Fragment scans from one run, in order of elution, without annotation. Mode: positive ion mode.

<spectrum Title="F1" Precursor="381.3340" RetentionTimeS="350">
<masses>381.329 379.176 129.049 339.172 238.068 379.229 291.158 177.088 195.056 201.937 165.093 347.278 363.284 174.996 220.872 279.195 378.189 96.082 115.067 111.027 163.067 293.173 335.249 331.302 145.040 363.323 212.230 379.366</masses>
<heights>100 6 3 3 3 3 3 3 3 3 2 2 2 2 2 2 2 2 2 2 2 2 2 2 2 2 2 2</heights>
</spectrum>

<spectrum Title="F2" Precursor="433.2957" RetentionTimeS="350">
<masses>433.299 197.009 213.008 431.438 281.111 299.082 230.001 230.995 174.109 273.105 249.010 431.140 229.003 348.962 162.966 371.081 176.151 180.978 198.984 249.078 146.979 301.088 430.430 84.085 368.932 430.497 194.997 199.010</masses>
<heights>100 36 27 23 16 15 15 13 12 12 11 11 9 9 9 9 9 9 9 9 8 8 8 8 8 8 8 8</heights>
</spectrum>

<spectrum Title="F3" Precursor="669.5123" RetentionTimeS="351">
<masses>507.416 667.546 667.517 339.235 667.621 508.409 633.486 643.581 509.409 429.093 393.212 667.686 653.497 225.054 339.195 667.401 226.099 229.987 233.091 311.296 181.975 210.989 279.225 637.447 213.009 341.234 549.324 666.583</masses>
<heights>100 36 31 30 27 23 21 20 19 18 17 17 17 16 16 16 14 14 14 14 13 13 13 13 13 13 13 13</heights>
</spectrum>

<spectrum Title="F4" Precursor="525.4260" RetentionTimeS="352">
<masses>525.427 522.595 507.419 523.606 439.318 331.300 508.419 273.127 271.132 254.116 490.714 523.248 195.050 281.179 141.129 491.475 510.395 377.252 383.178 140.984 153.007 350.781 388.371 209.076 323.024 509.420 517.418 316.218</masses>
<heights>100 18 14 11 5 3 3 3 2 2 2 2 2 2 2 2 2 2 2 2 2 2 1 1 1 1 1 1</heights>
</spectrum>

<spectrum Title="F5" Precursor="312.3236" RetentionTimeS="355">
<masses>312.326 293.264 293.241 283.174 294.242 125.140 209.119 142.088 272.062 288.998 121.060 237.234 198.107 260.003 161.011 268.091 297.002</masses>
<heights>100 24 18 15 11 11 11 9 9 9 9 8 7 7 7 7 7</heights>
</spectrum>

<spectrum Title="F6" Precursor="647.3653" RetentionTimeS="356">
<masses>647.364 339.222 645.474 645.511 644.573 645.611 645.419 605.489 117.082 644.478 83.079 268.825 381.333 535.398 579.582 644.672 351.304 368.910 582.697 263.197 393.144 578.437 312.937 360.159 506.811 606.519 190.896 384.336</masses>
<heights>100 10 9 8 8 8 7 7 6 6 6 6 6 6 6 6 5 5 5 4 4 4 4 4 4 4 4 4</heights>
</spectrum>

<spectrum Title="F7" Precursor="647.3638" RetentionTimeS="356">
<masses>647.363 645.433 339.230 340.226 645.506 169.195 501.505 645.549 487.117 511.031 267.127 320.980 393.351 568.695 644.429 459.848 581.642 152.076 311.132 203.110 325.249 560.980 627.550 639.358 229.000 311.159 334.985 342.227</masses>
<heights>100 22 17 14 7 7 7 7 6 6 6 5 5 5 5 5 5 5 5 5 5 5 5 5 4 4 4 4</heights>
</spectrum>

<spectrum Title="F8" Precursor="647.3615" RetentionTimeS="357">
<masses>647.361 339.235 644.470 528.453 645.412 644.355 645.600 292.838 138.906 308.923 642.154 591.427 535.411 327.279 123.115 611.408 380.204 410.261 506.405 645.464 123.038 173.078 337.100 442.027 596.377 386.392 473.239 644.540</masses>
<heights>100 14 13 7 7 7 6 6 6 5 5 5 5 5 5 5 4 4 4 4 4 4 4 4 4 4 4 4</heights>
</spectrum>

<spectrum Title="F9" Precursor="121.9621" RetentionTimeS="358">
<masses>121.962 103.950 100.937 95.054</masses>
<heights>100 4 2 2</heights>
</spectrum>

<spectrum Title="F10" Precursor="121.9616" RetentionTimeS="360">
<masses>121.963 122.067</masses>
<heights>100 5</heights>
</spectrum>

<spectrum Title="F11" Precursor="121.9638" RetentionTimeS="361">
<masses>121.963 122.065 122.095 122.013</masses>
<heights>100 20 7 4</heights>
</spectrum>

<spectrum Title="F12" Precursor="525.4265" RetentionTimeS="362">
<masses>525.426 507.417 508.418 522.606 509.402 523.294 523.607 439.308 523.499 365.151 109.092 507.349 124.118 223.072 481.326 511.412 103.072 172.040 259.066 337.124 271.128 446.800 509.587 510.407 508.112 523.759 251.201 273.144</masses>
<heights>100 21 16 15 9 5 4 3 3 3 3 3 2 2 2 2 2 2 2 2 2 2 2 2 2 2 2 2</heights>
</spectrum>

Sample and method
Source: Homo sapiens
Instrument: maXis
Run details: run type: standard
Title: DrugMetabolism
Accession: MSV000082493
